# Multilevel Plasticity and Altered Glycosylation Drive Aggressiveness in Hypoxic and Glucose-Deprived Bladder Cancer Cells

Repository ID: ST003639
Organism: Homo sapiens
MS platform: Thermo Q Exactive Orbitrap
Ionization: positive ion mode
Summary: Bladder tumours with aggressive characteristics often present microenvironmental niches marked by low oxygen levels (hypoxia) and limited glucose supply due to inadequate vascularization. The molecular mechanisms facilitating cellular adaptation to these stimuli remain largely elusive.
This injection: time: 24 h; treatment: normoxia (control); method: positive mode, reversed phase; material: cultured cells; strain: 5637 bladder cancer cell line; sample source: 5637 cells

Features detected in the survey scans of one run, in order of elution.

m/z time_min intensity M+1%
111.010 4.85 8.2e4 -
172.977 4.85 7.3e4 -
173.985 4.85 6.0e4 -
233.967 4.87 1.0e5 -
249.185 4.87 8.3e4 -
74.531 4.87 7.7e4 -
91.055 4.87 7.2e4 -
362.326 4.90 3.0e5 -
290.269 4.90 1.9e5 -
113.961 4.90 1.3e5 -
205.972 4.90 8.7e4 -
136.017 4.92 2.0e5 -
186.222 4.92 1.6e5 -
138.063 4.92 9.7e4 -
225.029 4.92 9.7e4 -
261.110 4.92 9.1e4 -
99.513 4.92 8.4e4 -
401.874 4.92 8.1e4 -
191.977 4.92 7.0e4 -
125.991 4.92 6.6e4 -
162.099 4.94 7.3e4 -
199.180 4.96 2.2e5 -
178.991 4.96 1.8e5 -
223.988 4.96 1.2e5 -
83.039 4.96 9.7e4 -
166.955 4.96 8.5e4 -
115.958 4.96 7.5e4 -
267.079 4.98 1.8e5 -
243.922 4.98 1.5e5 -
175.112 4.98 7.5e4 -
104.009 4.98 7.0e4 -
258.897 5.00 1.2e5 -
217.047 5.00 8.6e4 -
141.127 5.00 8.1e4 -
196.004 5.00 7.8e4 -
497.456 5.02 3.5e5 -
154.984 5.02 1.5e5 -
528.499 5.02 1.3e5 -
215.125 5.02 9.9e4 -
108.045 5.02 9.1e4 -
179.118 5.04 9.0e4 -
179.072 5.04 8.9e4 -
189.110 5.04 7.8e4 -
138.091 5.04 6.4e4 -
288.289 5.08 1.1e5 -
102.062 5.08 6.9e4 -
318.118 5.08 6.0e4 -
127.981 5.10 7.4e4 -
91.028 5.12 3.5e5 -
152.033 5.12 1.4e5 -
281.094 5.12 9.3e4 -
244.263 5.12 7.3e4 -
156.984 5.14 1.1e5 -
154.985 5.14 1.1e5 -
137.000 5.14 8.6e4 -
98.487 5.14 7.0e4 -
93.070 5.14 6.3e4 -
103.032 5.17 1.0e5 -
256.263 5.17 1.0e5 -
119.049 5.19 1.6e5 -
165.051 5.19 1.0e5 -
179.143 5.19 9.4e4 -
379.083 5.19 9.3e4 -
166.955 5.19 8.0e4 -
153.054 5.19 6.8e4 -
205.017 5.19 6.5e4 -
295.968 5.21 8.1e4 -
237.185 5.21 6.8e4 -
267.617 5.23 2.4e5 -
298.925 5.23 8.2e4 -
163.991 5.23 7.3e4 -
158.986 5.23 7.2e4 -
160.987 5.23 7.0e4 -
266.152 5.25 3.0e5 -
482.246 5.25 1.1e5 -
196.004 5.25 8.6e4 -
91.055 5.25 8.0e4 -
127.982 5.25 7.9e4 -
110.105 5.25 7.3e4 -
144.037 5.25 6.9e4 -
132.537 5.27 1.9e5 -
83.518 5.27 1.4e5 -
113.960 5.27 1.4e5 -
234.204 5.27 9.5e4 -
175.148 5.27 9.3e4 -
249.939 5.27 8.8e4 -
110.016 5.27 8.5e4 -
149.060 5.27 8.4e4 -
253.180 5.27 7.5e4 -
98.515 5.27 7.4e4 -
211.169 5.29 1.5e5 -
108.001 5.29 1.3e5 -
113.968 5.29 1.2e5 -
74.531 5.29 9.6e4 -
110.060 5.29 9.5e4 -
216.175 5.29 6.8e4 -
206.118 5.29 6.2e4 -
242.284 5.31 2.2e5 -
113.997 5.31 1.5e5 -
193.159 5.31 1.5e5 -
200.083 5.31 1.4e5 -
154.985 5.31 1.0e5 -
335.221 5.31 9.3e4 -
168.980 5.31 9.0e4 -
166.064 5.31 6.4e4 -
168.138 5.31 5.9e4 -
197.001 5.33 3.5e5 -
181.122 5.33 1.9e5 -
182.992 5.33 1.7e5 -
214.253 5.33 1.6e5 -
168.124 5.33 1.1e5 -
166.022 5.33 1.1e5 -
213.983 5.33 9.2e4 -
183.138 5.33 8.4e4 -
83.015 5.33 8.0e4 -
103.095 5.33 7.6e4 -
115.964 5.35 1.6e5 -
239.164 5.35 1.3e5 -
232.967 5.35 1.1e5 -
91.028 5.37 3.8e5 -
296.971 5.37 1.1e5 -
98.516 5.37 9.1e4 -
125.991 5.37 6.3e4 -
185.154 5.41 1.2e5 -
290.079 5.41 1.1e5 -
179.118 5.41 8.5e4 -
177.091 5.41 8.0e4 -
466.738 5.44 3.4e5 -
90.009 5.44 3.3e5 -
288.628 5.44 2.9e5 -
317.579 5.44 2.6e5 -
539.206 5.44 2.4e5 -
478.233 5.44 2.2e5 -
261.145 5.44 2.0e5 -
486.712 5.44 2.0e5 -
309.593 5.44 1.9e5 -
319.151 5.44 1.9e5 -
451.763 5.44 1.5e5 -
508.252 5.44 1.5e5 -
452.255 5.44 1.4e5 -
298.105 5.44 1.4e5 -
280.642 5.44 1.3e5 -
247.103 5.44 1.3e5 -
624.153 5.44 1.3e5 -
184.073 5.44 1.2e5 -
297.564 5.44 1.2e5 -
312.029 5.44 1.1e5 -
272.653 5.44 1.0e5 -
262.125 5.44 8.4e4 -
348.048 5.44 7.5e4 -
289.079 5.44 7.2e4 -
302.104 5.45 2.8e5 -
136.065 5.45 2.4e5 -
348.546 5.45 2.1e5 -
136.005 5.45 1.6e5 -
229.068 5.45 1.4e5 -
269.605 5.45 1.4e5 -
129.110 5.45 1.2e5 -
294.116 5.45 1.2e5 -
640.125 5.45 1.2e5 -
289.578 5.48 3.8e5 -
136.076 5.48 1.9e5 -
253.139 5.48 9.6e4 -
169.998 5.48 7.8e4 -
141.127 5.48 7.5e4 -
153.998 5.48 6.8e4 -
272.222 5.50 1.9e5 -
114.124 5.50 7.0e4 -
115.964 5.54 1.7e5 -
165.051 5.54 9.9e4 -
215.164 5.54 6.8e4 -
207.174 5.56 2.0e5 -
136.038 5.56 1.3e5 -
206.118 5.56 7.3e4 -
237.185 5.56 6.8e4 -
196.017 5.58 3.7e5 -
155.001 5.58 8.3e4 -
102.062 5.58 8.0e4 -
183.051 5.58 7.4e4 -
118.047 5.58 7.2e4 -
318.886 5.58 7.2e4 -
193.142 5.58 6.6e4 -
224.012 5.60 1.6e5 -
197.037 5.60 1.1e5 -
223.169 5.60 1.0e5 -
140.021 5.60 1.0e5 -
528.499 5.60 8.0e4 -
179.072 5.60 8.0e4 -
182.919 5.60 7.8e4 -
141.965 5.60 7.1e4 -
297.926 5.60 6.4e4 -
115.964 5.62 1.6e5 -
117.091 5.62 1.5e5 -
149.117 5.62 7.9e4 -
181.159 5.62 7.7e4 -
167.982 5.62 7.3e4 -
240.181 5.62 6.2e4 -
266.232 5.64 3.3e5 -
136.016 5.64 2.2e5 -
115.112 5.64 2.1e5 -
